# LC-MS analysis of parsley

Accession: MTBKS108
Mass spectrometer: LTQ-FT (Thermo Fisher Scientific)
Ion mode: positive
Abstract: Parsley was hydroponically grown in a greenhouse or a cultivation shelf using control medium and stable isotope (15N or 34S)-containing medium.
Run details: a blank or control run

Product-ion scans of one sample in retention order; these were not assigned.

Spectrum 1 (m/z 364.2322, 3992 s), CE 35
346.2214   100 / 328.4056   33 /
347.0847   29 / 121.0102   19 /
177.8609   18 / 315.0207   18 /
156.9373   17 / 278.0602   13 /
303.9830   12 / 322.7864   12 /
318.2157   11 / 320.1373   9 /
125.0833   9 / 142.8353   8 /
108.0588   8 / 224.2144   8 /
123.0361   7 / 336.2195   7 /
161.1932   7 / 294.2561   6 /
295.1325   6 / 324.1039   6 /
211.0693   6 / 288.0357   6 /
113.0362   5 / 301.8185   5 /
151.0188   5 / 182.9344   4

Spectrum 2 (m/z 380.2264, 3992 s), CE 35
362.1854   100 / 363.2293   43 /
371.9298   36 / 322.1945   34 /
333.9745   27 / 339.1414   24 /
189.0268   19 / 222.1192   16 /
306.1980   15 / 275.9888   15 /
344.1998   15 / 182.1779   14 /
356.7116   13 / 324.1871   13 /
313.3266   12 / 309.2980   11 /
129.0868   11 / 121.0530   9 /
133.0928   9 / 217.9731   9 /
170.7906   7 / 234.1740   7 /
336.9304   7 / 288.1738   6 /
268.2213   5 / 213.2050   5 /
248.0587   5 / 109.0966   4

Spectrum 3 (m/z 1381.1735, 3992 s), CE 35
1291.3168   100 / 1362.3231   58

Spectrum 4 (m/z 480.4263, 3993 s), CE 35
462.2344   100 / 420.3989   22 /
375.2812   18 / 383.1297   17 /
463.2570   16 / 439.0592   16 /
395.3212   15 / 444.2121   12 /
381.2843   10 / 367.8515   10 /
237.0320   9 / 454.9250   8 /
239.2587   8 / 195.0186   8 /
198.1631   7 / 471.1529   6 /
252.1721   6 / 168.9874   5 /
277.0374   5 / 387.0007   5 /
327.2321   5 / 365.2767   5 /
183.0078   4 / 353.2712   4 /
421.3542   4 / 208.9362   4 /
444.9275   4 / 434.4647   4

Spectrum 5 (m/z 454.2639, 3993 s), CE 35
436.4244   100 / 408.2847   73 /
394.3059   41 / 344.9707   37 /
402.6935   29 / 417.9852   25 /
410.3951   22 / 339.4185   21 /
405.0608   20 / 437.2100   20 /
403.3073   18 / 384.9119   16 /
445.1137   16 / 137.1286   16 /
283.9115   16 / 293.3539   15 /
395.2607   15 / 396.0881   15 /
265.2005   14 / 304.0580   13 /
376.0716   12 / 419.4608   12 /
432.6782   12 / 199.1567   11 /
320.0892   11 / 189.0868   10 /
368.6540   10 / 241.2155   10

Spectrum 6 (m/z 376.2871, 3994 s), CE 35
341.2385   100 / 164.8346   63 /
359.2885   50 / 154.8855   39 /
362.0324   38 / 334.9656   35 /
197.0916   34 / 302.2067   34 /
112.9943   32 / 240.9229   30 /
243.8874   29 / 156.9751   28 /
327.1795   21 / 338.6606   18 /
169.0424   17 / 273.3043   15 /
140.8303   15 / 254.7588   14 /
342.3008   14 / 282.2398   10 /
299.1033   10 / 183.0801   10 /
123.1359   10 / 151.8854   10 /
192.7928   10 / 303.9476   8 /
124.9339   8 / 146.9557   8

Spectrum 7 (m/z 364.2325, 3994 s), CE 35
346.2153   100 / 328.7734   57 /
347.2164   35 / 123.0117   21 /
305.0468   15 / 355.2727   12 /
320.3274   11 / 196.0754   9 /
252.1152   9 / 251.1032   9 /
315.3748   8 / 232.1709   8 /
336.4076   8 / 257.1728   8 /
307.2766   8 / 215.0972   7 /
295.1630   7 / 226.2744   6 /
304.0615   6 / 182.9051   6 /
197.0398   5 / 289.9679   5 /
322.8459   5 / 275.1133   5 /
181.9129   5 / 250.0399   5 /
337.2585   5 / 306.2397   4

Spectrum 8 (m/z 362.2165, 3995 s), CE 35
344.1790   100 / 345.0861   72 /
326.8034   56 / 353.7083   45 /
320.9388   37 / 333.8892   36 /
164.0092   33 / 303.2684   28 /
297.2190   27 / 311.1103   27 /
154.9870   26 / 330.9631   24 /
129.1389   23 / 122.9655   20 /
291.2975   20 / 318.1935   20 /
169.0659   19 / 267.3279   18 /
299.0769   17 / 212.0410   16 /
276.3032   16 / 294.3384   15 /
211.0262   15 / 304.1152   15 /
201.0201   14 / 309.1653   13 /
305.3391   12 / 150.0768   12

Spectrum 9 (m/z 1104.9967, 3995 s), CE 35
450.9012   100 / 683.4873   97 /
1024.4927   74

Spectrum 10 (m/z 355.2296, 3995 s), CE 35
337.2712   100 / 313.7664   16 /
319.1883   6 / 266.9777   6 /
281.2939   4 / 223.2085   4 /
309.2064   3 / 295.3432   3 /
320.3850   3 / 323.2608   2 /
311.6724   2

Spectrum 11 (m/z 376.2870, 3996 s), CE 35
358.2775   100 / 340.8978   57 /
359.1730   36 / 335.1062   12 /
292.0893   11 / 352.9405   10 /
123.0071   9 / 298.9572   8 /
228.1840   8 / 252.9222   8 /
300.2282   7 / 331.2518   6 /
360.1935   5 / 153.0530   5 /
317.0507   5 / 207.2476   4 /
226.9279   4 / 201.0942   4 /
267.0972   4 / 168.9733   4 /
214.8291   4 / 156.8106   4 /
221.1438   4 / 309.0859   4 /
194.2145   4 / 344.1453   3 /
272.0387   3 / 245.0836   3

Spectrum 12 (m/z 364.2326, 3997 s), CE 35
346.4087   100 / 329.1828   60 /
135.9182   39 / 320.0254   34 /
318.3038   31 / 355.2907   30 /
336.0547   29 / 182.9265   28 /
327.9805   28 / 320.9094   25 /
349.3039   25 / 286.9484   21 /
294.8157   18 / 347.1234   17 /
237.1828   15 / 305.2803   12 /
291.3462   12 / 255.0894   12 /
181.1448   10 / 277.2131   10 /
322.9349   10 / 171.1359   9 /
210.0228   8 / 257.0524   8 /
139.1373   8 / 250.3103   7 /
124.9272   7 / 220.8965   7

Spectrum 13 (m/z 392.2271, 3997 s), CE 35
149.0561   100 / 374.2769   56 /
278.9583   34 / 280.0729   33 /
149.9439   28 / 375.1049   23 /
168.0207   14 / 346.3036   14 /
167.0469   11 / 262.0786   7 /
357.0027   6 / 211.2241   6 /
270.8298   5 / 331.7614   5 /
113.0685   4 / 356.0436   4 /
372.3296   4 / 127.1565   4 /
216.0732   4 / 361.3847   4 /
333.9711   4 / 154.9920   4 /
244.9322   3 / 122.9479   3 /
139.1288   3 / 310.3102   3 /
168.9148   3 / 295.3308   3

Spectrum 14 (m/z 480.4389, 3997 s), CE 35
462.2879   100 / 444.8331   50 /
463.2582   43 / 420.1572   37 /
421.3406   36 / 434.1913   35 /
417.0254   23 / 471.0398   20 /
403.4541   20 / 241.2394   16 /
444.0580   16 / 334.8488   15 /
336.0197   15 / 393.1961   12 /
449.4501   10 / 263.2549   9 /
191.0690   9 / 435.0191   9 /
368.1604   8 / 300.9301   8 /
317.2766   8 / 400.3902   7 /
184.2065   7 / 352.1375   7 /
402.3427   7 / 329.9322   6 /
364.4340   6 / 377.8006   6

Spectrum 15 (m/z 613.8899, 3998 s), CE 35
595.3016   100 / 369.2502   52 /
439.8817   48 / 409.2078   42 /
579.0934   39 / 494.2280   34 /
263.2047   30 / 539.2820   29 /
325.0065   28 / 532.6529   28 /
526.5611   26 / 531.9755   26 /
513.5404   26 / 427.0429   26 /
567.3326   25 / 577.4212   25 /
420.3787   24 / 479.3425   23 /
250.8943   23 / 540.3859   21 /
569.7166   21 / 351.0623   19 /
365.1708   18 / 385.3030   18 /
508.3200   17 / 309.2668   16 /
578.1374   14 / 310.8842   13

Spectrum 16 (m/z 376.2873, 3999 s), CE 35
358.2407   100 / 359.1279   80 /
327.1260   33 / 347.8767   28 /
173.0976   20 / 112.9817   15 /
340.8134   14 / 251.2018   13 /
142.9230   9 / 319.6746   9 /
228.7463   8 / 317.9951   8 /
286.1711   8 / 163.0121   7 /
279.0665   7 / 282.1753   7 /
235.0817   6 / 299.7322   6 /
247.8680   6 / 331.2975   6 /
356.8667   6 / 289.1893   6 /
252.2993   5 / 151.0556   5 /
242.1228   5 / 169.0544   5 /
342.2952   5 / 263.2654   5

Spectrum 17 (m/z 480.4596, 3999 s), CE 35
462.2647   100 / 463.3987   67 /
421.4897   45 / 378.4621   41 /
381.1837   30 / 438.8279   28 /
419.4075   27 / 417.2029   27 /
435.1768   26 / 464.9803   22 /
294.2467   21 / 406.2976   21 /
245.8853   20 / 397.3573   17 /
221.1293   17 / 173.0156   16 /
407.4066   16 / 399.1324   13 /
437.4568   13 / 448.4629   13 /
471.4691   13 / 228.1934   13 /
233.2496   12 / 438.2259   12 /
299.1190   10 / 217.1122   10 /
351.4001   10 / 384.0309   9

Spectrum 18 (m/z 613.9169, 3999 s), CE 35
595.5049   100 / 576.4814   70 /
282.2161   66 / 539.3559   55 /
265.2651   54 / 490.0059   49 /
261.1666   49 / 413.4956   49 /
325.3623   48 / 596.2645   47 /
354.1236   47 / 469.2740   45 /
381.3066   39 / 481.3218   37 /
480.1434   34 / 409.3315   34 /
195.0258   31 / 327.2905   29 /
173.0169   28 / 422.9462   28 /
362.9528   26 / 497.1970   26 /
371.0646   25 / 401.1899   23 /
493.0385   23 / 355.3511   21 /
440.4321   21 / 597.3460   21

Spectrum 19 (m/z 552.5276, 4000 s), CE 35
535.0992   100 / 534.3040   40 /
492.4647   15 / 377.3374   15 /
465.7816   12 / 453.6867   10 /
427.0685   9 / 322.9067   9 /
381.0005   9 / 276.9789   7 /
475.9519   6 / 445.3688   6 /
510.0392   5 / 469.3591   5 /
494.9153   5 / 171.0270   5 /
464.1312   5 / 280.0378   5 /
449.3715   4 / 305.7277   4 /
368.3665   4 / 179.2194   4 /
507.9000   4 / 457.1423   4 /
499.4327   4 / 451.3101   3 /
439.1330   3 / 506.3715   3

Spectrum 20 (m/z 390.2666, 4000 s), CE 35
341.1727   100 / 372.3307   70 /
373.1261   56 / 359.1733   28 /
355.2506   25 / 270.1870   16 /
323.2234   14 / 313.1188   13 /
362.2225   12 / 326.9232   11 /
381.9553   10 / 318.9571   9 /
275.8180   9 / 300.8356   9 /
161.1212   8 / 169.2055   7 /
138.9469   7 / 264.0297   7 /
167.0464   6 / 314.7410   6 /
151.0901   6 / 231.0389   5 /
292.1331   5 / 209.0208   5 /
358.3309   5 / 281.1581   4 /
294.7389   4 / 339.3006   4

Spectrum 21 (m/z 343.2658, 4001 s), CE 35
325.2457   100 / 307.2696   4

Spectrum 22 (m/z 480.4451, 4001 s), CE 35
462.2514   100 / 463.2950   46 /
217.2534   34 / 308.3485   30 /
420.6634   29 / 393.2361   25 /
439.2809   25 / 445.2447   24 /
318.2065   24 / 441.1338   24 /
211.0185   22 / 384.9727   20 /
269.1394   20 / 270.2006   19 /
223.1444   19 / 395.4083   19 /
418.2633   16 / 335.0866   16 /
448.2062   16 / 240.8156   15 /
154.8662   15 / 275.2179   15 /
179.8994   14 / 323.2285   12 /
295.2542   11 / 283.2985   11 /
382.2357   10 / 289.0497   10

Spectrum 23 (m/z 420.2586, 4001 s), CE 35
401.9783   100 / 402.8923   60 /
357.1158   53 / 138.8783   34 /
384.9060   33 / 371.2093   28 /
337.1576   27 / 285.0847   24 /
197.1665   18 / 208.8534   18 /
150.0304   14 / 390.4250   11 /
245.0741   11 / 343.2440   11 /
201.0977   11 / 232.2765   11 /
180.9708   11 / 320.7862   10 /
198.8950   10 / 191.0200   9 /
366.9254   9 / 166.8767   8 /
134.9358   7 / 353.2940   6 /
384.1424   6 / 247.1671   6 /
255.3016   6 / 211.2511   6

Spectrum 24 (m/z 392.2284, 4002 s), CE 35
149.0415   100 / 150.0694   49 /
280.0937   28 / 166.9960   23 /
279.0006   16 / 375.3362   7 /
350.9211   6 / 183.2011   5 /
222.2383   5 / 348.3973   5 /
343.3298   5 / 362.9480   4 /
167.8846   4 / 214.9385   4 /
341.2789   4 / 276.3308   3 /
280.7605   3 / 303.2491   3 /
123.1624   3 / 357.0525   3 /
161.0649   3 / 258.1584   3 /
260.9989   2 / 334.1370   2 /
268.2103   2 / 114.9083   2

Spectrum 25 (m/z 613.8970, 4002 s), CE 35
555.3847   100 / 553.3325   73 /
323.3436   68 / 277.3318   62 /
353.1701   56 / 472.7484   52 /
481.3409   49 / 552.2330   47 /
569.3546   42 / 596.7587   39 /
325.2419   38 / 309.3757   36 /
579.5915   31 / 568.3989   29 /
249.2927   28 / 273.2111   26 /
465.2750   26 / 513.9489   23 /
439.2755   21 / 425.1526   19 /
470.3173   19 / 581.8490   18 /
387.1816   18 / 443.5258   17 /
516.3342   17 / 364.9134   16 /
233.2674   16 / 477.9225   16

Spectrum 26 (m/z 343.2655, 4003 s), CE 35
325.2866   100 / 307.2432   4

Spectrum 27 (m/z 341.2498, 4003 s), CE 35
323.2430   100 / 135.0407   4 /
108.8988   3 / 121.0136   3 /
305.2221   3 / 146.9890   2 /
149.1414   2 / 174.9866   2

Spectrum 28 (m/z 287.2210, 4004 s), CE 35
269.1488   100 / 224.9422   59 /
174.8828   57 / 255.2281   29 /
124.9367   29 / 222.9774   21 /
161.0801   18 / 246.0486   17 /
259.1223   15 / 278.7361   13 /
186.8855   13 / 199.0241   10 /
201.2527   9 / 225.9097   9 /
240.9584   9 / 273.0842   6 /
230.9782   6 / 248.8518   6 /
191.9902   6 / 148.0211   5 /
172.9435   5 / 243.1853   5 /
245.2025   5 / 215.2718   5 /
157.1702   5 / 209.2452   5 /
217.2150   4 / 147.1561   4

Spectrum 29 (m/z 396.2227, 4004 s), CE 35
378.2561   100 / 379.4212   26 /
308.1561   10 / 350.8056   9 /
298.0691   8 / 336.3753   8 /
354.9032   6 / 314.8091   5 /
360.1747   5 / 252.2438   4 /
265.1038   4 / 274.2424   4 /
137.1281   3 / 361.2605   3 /
329.2426   3 / 268.2750   3 /
352.1752   2 / 162.9439   2 /
152.9012   2 / 307.0118   2 /
305.9636   2 / 352.9969   2

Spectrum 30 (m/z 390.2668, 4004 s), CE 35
341.2188   100 / 373.0541   97 /
372.1009   69 / 355.0283   48 /
358.8800   38 / 327.1562   22 /
318.0923   20 / 333.2878   17 /
169.0170   17 / 303.2323   14 /
149.9997   12 / 307.3356   11 /
315.0410   11 / 215.1799   11 /
233.1906   10 / 209.2408   10 /
227.1100   10 / 325.3503   9 /
347.0864   9 / 175.1361   9 /
312.9833   8 / 181.2006   8 /
141.0866   8 / 277.0253   8 /
251.2559   7 / 261.1833   7 /
249.0602   7 / 136.0876   7

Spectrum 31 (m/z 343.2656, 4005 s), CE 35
325.2035   100 / 307.2843   4

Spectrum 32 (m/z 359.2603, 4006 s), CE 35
341.2885   100 / 323.3363   47 /
271.0703   6 / 350.4053   6 /
215.1141   5 / 255.1548   5 /
324.0933   5 / 313.3892   4 /
342.3373   4 / 213.1148   3 /
310.0435   3 / 254.1456   3 /
273.1726   3 / 281.1910   3 /
318.0516   3 / 297.2693   3 /
247.0578   3 / 131.1200   2 /
332.2937   2 / 169.1076   2 /
222.9296   2 / 328.1902   2 /
173.0874   2 / 189.9533   2

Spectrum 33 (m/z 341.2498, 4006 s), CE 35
323.2554   100 / 135.0749   3 /
299.2764   3 / 121.0056   3 /
183.0823   2 / 295.1339   2 /
123.0276   2

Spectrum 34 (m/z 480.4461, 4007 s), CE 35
462.2891   100 / 444.2368   22 /
316.8795   20 / 448.7664   19 /
471.3530   17 / 393.2663   14 /
439.3566   12 / 425.0390   12 /
381.4037   10 / 420.3387   10 /
325.1070   9 / 217.0028   9 /
423.8784   9 / 395.3091   9 /
423.2471   8 / 412.9125   8 /
199.9655   7 / 306.0758   7 /
437.6965   7 / 398.7126   7 /
141.1396   6 / 169.1270   6 /
334.8961   6 / 419.4275   6 /
226.9713   5 / 383.3099   4 /
442.1912   4 / 347.8959   4

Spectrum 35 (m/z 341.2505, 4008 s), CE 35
323.2452   100 / 247.2522   4 /
120.9970   4 / 305.1871   4 /
135.0477   4 / 109.0184   2 /
143.0241   2 / 208.9994   2

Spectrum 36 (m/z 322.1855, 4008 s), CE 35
303.9619   100 / 304.9624   34 /
286.7864   17 / 111.0246   16 /
285.9087   13 / 295.2614   11 /
276.0132   10 / 281.0232   7 /
122.9992   7 / 294.2132   7 /
265.3214   6 / 278.2946   6 /
245.1980   6 / 101.1280   6 /
95.0799   5 / 160.1719   4 /
260.0385   4 / 212.1649   4 /
135.0192   3 / 251.2733   3 /
218.0359   3 / 249.2585   2

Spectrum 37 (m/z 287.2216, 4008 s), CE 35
269.1818   100 / 174.9526   81 /
225.0116   77 / 255.1565   76 /
124.8634   43 / 186.9281   33 /
222.9704   26 / 273.2623   21 /
184.9887   18 / 270.2547   17 /
278.8493   16 / 162.8662   12 /
98.9689   12 / 160.9261   11 /
244.9361   9 / 111.0008   8 /
227.2335   8 / 231.1168   8 /
177.2163   7 / 139.0650   7 /
241.2417   7 / 260.3083   6 /
211.2645   6 / 225.8563   6 /
147.1472   5 / 263.8546   5 /
129.0270   4 / 98.0881   4

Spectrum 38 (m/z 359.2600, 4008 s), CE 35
341.1412   100 / 323.3242   12 /
251.2437   7 / 315.2470   6 /
350.7521   5 / 274.9220   4 /
271.1100   3 / 229.0659   3 /
341.9561   3 / 113.0220   3 /
255.2152   2 / 195.2127   2 /
180.9713   2

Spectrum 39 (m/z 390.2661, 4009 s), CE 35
372.3203   100 / 341.3434   96 /
373.1819   65 / 344.2828   38 /
359.0467   31 / 355.3130   29 /
349.0758   24 / 270.2755   13 /
207.1876   13 / 314.3516   10 /
120.9272   10 / 141.0950   9 /
301.9309   8 / 201.9091   7 /
388.2514   6 / 152.8229   6 /
206.0700   6 / 319.8157   6 /
325.2280   6 / 370.8893   5 /
326.8380   4 / 296.0124   4 /
274.0632   4 / 133.1686   4 /
300.6820   3 / 214.9743   3 /
227.2892   3

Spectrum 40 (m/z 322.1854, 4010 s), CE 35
304.0771   100 / 305.0887   39 /
110.9648   23 / 112.9918   22 /
286.2532   15 / 280.8803   13 /
287.1873   11 / 99.0366   11 /
279.8825   8 / 231.9694   8 /
202.9459   6 / 180.8792   6 /
275.8886   6 / 263.3254   5 /
306.9223   5 / 308.3213   5 /
227.0280   5 / 262.0934   5 /
114.8708   4 / 290.7836   4 /
219.9039   4 / 194.2243   4 /
148.8938   3 / 279.1233   3 /
190.8181   3 / 263.9271   3 /
156.8771   3 / 288.0903   3

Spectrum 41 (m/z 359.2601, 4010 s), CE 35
341.2886   100 / 323.2971   11 /
342.2335   8 / 313.3751   4 /
251.1550   4 / 270.7377   4 /
269.0848   2 / 218.1069   2 /
201.1422   2

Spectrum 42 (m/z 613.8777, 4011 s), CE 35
595.8565   100 / 553.3607   90 /
439.2662   75 / 325.3206   73 /
497.2205   55 / 407.2913   53 /
353.3448   48 / 539.1513   48 /
237.1228   39 / 483.4236   37 /
424.1962   37 / 230.1366   31 /
457.1623   29 / 588.1641   25 /
595.0541   24 / 526.2444   23 /
411.3604   23 / 341.6539   22 /
367.2432   22 / 444.3237   20 /
425.1876   19 / 239.2164   19 /
481.4012   17 / 437.2567   17 /
526.9655   16 / 423.2858   16 /
381.3172   15 / 255.2114   15

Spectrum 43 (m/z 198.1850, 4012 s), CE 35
82.9771   100 / 96.9888   94 /
121.0591   56 / 80.9855   56 /
68.9044   51 / 94.9198   45 /
107.0731   43 / 93.0013   42 /
111.0952   39 / 99.9884   38 /
114.0777   32 / 128.1653   29 /
125.0784   26 / 180.1575   22 /
78.9779   22 / 85.9848   20 /
67.0665   18 / 163.0119   18 /
71.9722   15 / 70.9794   13 /
135.1295   13 / 156.1604   12 /
108.9876   11 / 85.0406   10 /
181.1688   10 / 123.0262   9 /
138.1778   9 / 142.1489   9

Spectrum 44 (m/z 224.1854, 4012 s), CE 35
182.8740   100 / 207.0278   91 /
208.0420   16 / 200.8735   7 /
178.0677   4

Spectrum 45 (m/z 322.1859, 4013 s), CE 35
303.9810   100 / 305.0281   27 /
110.8789   17 / 286.1145   15 /
264.0176   12 / 287.1140   10 /
284.8094   9 / 113.0873   8 /
222.1435   8 / 123.0379   7 /
291.8730   7 / 95.0561   6 /
266.3160   6 / 276.1571   6 /
294.3186   5 / 180.0140   5 /
143.0760   5 / 261.9068   5 /
260.1023   5 / 306.0965   5 /
289.9988   5 / 98.9008   5 /
190.9122   5 / 302.0091   4 /
247.0016   4 / 109.0004   4 /
277.2392   4 / 157.0927   4

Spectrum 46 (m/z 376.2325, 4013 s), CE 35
358.3643   100 / 359.1894   86 /
303.2459   21 / 309.0511   18 /
315.2897   18 / 112.9808   14 /
139.1756   14 / 285.0574   12 /
193.0920   12 / 213.0046   12 /
181.1729   11 / 326.9190   11 /
348.3803   10 / 234.1878   9 /
289.1134   9 / 295.1967   9 /
229.1271   9 / 321.3693   8 /
237.2802   8 / 126.9784   8 /
236.0447   8 / 345.0299   8 /
222.9792   7 / 210.1538   6 /
324.8171   6 / 227.1730   6 /
111.0167   5 / 312.8418   5

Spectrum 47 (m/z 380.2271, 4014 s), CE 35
362.1689   100 / 363.0844   35 /
277.1412   20 / 322.2977   15 /
345.0149   14 / 304.3799   9 /
329.0160   9 / 283.1913   9 /
297.0992   8 / 336.2562   8 /
334.0629   8 / 344.1183   7 /
331.3726   6 / 217.2722   6 /
122.9844   5 / 184.0499   5 /
348.4098   5 / 279.1899   5 /
180.1344   4 / 202.0430   4 /
234.1443   3 / 286.9898   3 /
129.8508   3 / 193.1457   3 /
112.9699   3 / 235.1983   3 /
164.1768   3 / 276.3173   3

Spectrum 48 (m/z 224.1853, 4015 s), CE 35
182.8487   100 / 206.9943   82 /
208.0590   21 / 200.8427   4 /
178.1668   4 / 179.9010   2

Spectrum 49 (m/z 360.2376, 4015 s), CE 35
342.2171   100 / 343.0985   26 /
126.9143   11 / 324.3231   10 /
297.2832   9 / 272.1351   7 /
190.1561   7 / 233.2935   7 /
314.2365   5 / 140.9687   4 /
315.2347   4 / 256.2923   4 /
273.3055   4 / 116.1012   4 /
161.1957   4 / 325.0672   4 /
311.3715   3 / 229.2688   3 /
274.3069   3 / 276.7943   3 /
307.2955   2

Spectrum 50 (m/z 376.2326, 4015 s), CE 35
358.3955   100 / 359.2062   42 /
315.1641   18 / 329.9846   17 /
293.0768   16 / 123.0680   14 /
165.0158   14 / 335.0540   13 /
208.2469   11 / 326.7124   10 /
234.1863   10 / 352.8350   9 /
147.1293   9 / 183.0099   8 /
267.0129   8 / 327.4043   8 /
121.0129   8 / 325.1391   7 /
228.2675   6 / 252.8645   6 /
191.0300   6 / 230.8051   6 /
169.2003   6 / 262.1813   6 /
285.0367   5 / 241.0357   5 /
282.8735   5 / 357.6581   5

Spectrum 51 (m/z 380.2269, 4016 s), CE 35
344.2880   100 / 361.6805   60 /
345.0179   50 / 320.2193   49 /
349.7097   46 / 233.9567   44 /
291.0454   35 / 108.9649   31 /
343.1629   31 / 329.0752   29 /
221.7667   26 / 138.8971   26 /
209.9917   25 / 359.9870   25 /
137.1118   25 / 291.9764   24 /
266.2683   23 / 126.9130   22 /
328.2750   21 / 219.8428   20 /
268.1234   19 / 308.2784   18 /
338.9086   18 / 316.8038   18 /
318.2632   18 / 166.0718   17 /
215.1774   17 / 252.2234   17
